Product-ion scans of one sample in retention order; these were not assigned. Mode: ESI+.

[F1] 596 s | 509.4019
> 507.327:999
> 422.852:432
> 306.899:425
> 247.784:401
> 239.765:393
> 187.072:385
> 213.104:385
> 293.719:385
> 91.042:378
> 378.943:370
> 480.663:354
> 314.991:346
> 270.979:330
> 159.122:323
> 419.344:323
> 265.964:315
> 421.216:307
> 324.933:299
> 200.097:291
> 351.684:291
> 142.935:283
> 506.888:275

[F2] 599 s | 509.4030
> 507.327:999
> 507.409:732
> 507.205:682
> 506.296:603
> 126.155:485
> 469.727:465
> 505.325:445
> 467.366:405
> 455.992:395
> 123.081:376
> 199.096:376
> 392.879:366
> 507.806:346
> 373.000:336
> 506.397:326
> 445.426:316
> 343.260:307
> 439.140:297
> 484.115:287
> 303.069:237
> 313.227:237
> 501.739:237

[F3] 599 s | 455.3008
> 452.521:999
> 453.522:955
> 255.155:288
> 313.198:247
> 358.218:200
> 432.812:194
> 410.898:169
> 277.988:160
> 242.280:153
> 453.273:153
> 453.222:131
> 242.069:125
> 333.726:122
> 452.281:119
> 453.736:119
> 385.217:116
> 228.274:110
> 453.395:110
> 230.114:106
> 277.726:106
> 453.442:106
> 385.176:103

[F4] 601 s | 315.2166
> 126.836:999
> 288.268:874
> 232.752:821
> 313.217:749
> 228.797:678
> 291.042:589
> 208.100:410

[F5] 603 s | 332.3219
> 240.264:999
> 311.370:808
> 239.235:793
> 279.689:734
> 292.785:734
> 293.177:720
> 311.676:720
> 265.169:661
> 243.775:514
> 307.230:514
> 123.037:500
> 193.016:470
> 114.142:162
> 109.099:147

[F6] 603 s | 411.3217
> 127.145:999
> 409.206:942
> 228.902:826
> 331.885:826
> 409.177:788
> 177.112:768
> 291.343:768
> 123.114:749
> 192.930:749
> 392.098:730
> 347.138:711
> 371.165:692
> 409.332:672
> 160.135:615
> 369.354:576
> 408.742:557
> 305.680:538
> 276.219:423
> 166.955:192

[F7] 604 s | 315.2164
> 112.898:999
> 174.054:692
> 219.051:672
> 120.007:634
> 311.852:211

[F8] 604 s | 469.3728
> 467.220:999
> 312.259:850
> 330.267:730
> 467.297:686
> 344.119:581
> 435.159:581
> 265.970:477
> 206.884:462
> 347.160:403
> 267.098:388
> 467.403:373
> 449.446:358
> 350.267:298
> 229.104:238
> 466.906:194

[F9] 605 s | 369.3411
> 261.253:999
> 243.208:906
> 175.147:713
> 147.114:627
> 161.131:596
> 149.133:573
> 127.152:465
> 105.073:426
> 179.183:426
> 117.074:403
> 204.182:403
> 288.283:395
> 146.110:387
> 145.099:372
> 145.918:372
> 242.918:372
> 109.103:356
> 111.870:356
> 135.120:356
> 215.177:356
> 107.090:348
> 103.057:333

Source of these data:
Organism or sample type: Homo sapiens
Instrument: maXis
Sample: extract: ethanol-water (1:1); method: electrospray ionization (positive), C18 reverse phase, maXis Impact; material: skin swab; clinical group: healthy
Study: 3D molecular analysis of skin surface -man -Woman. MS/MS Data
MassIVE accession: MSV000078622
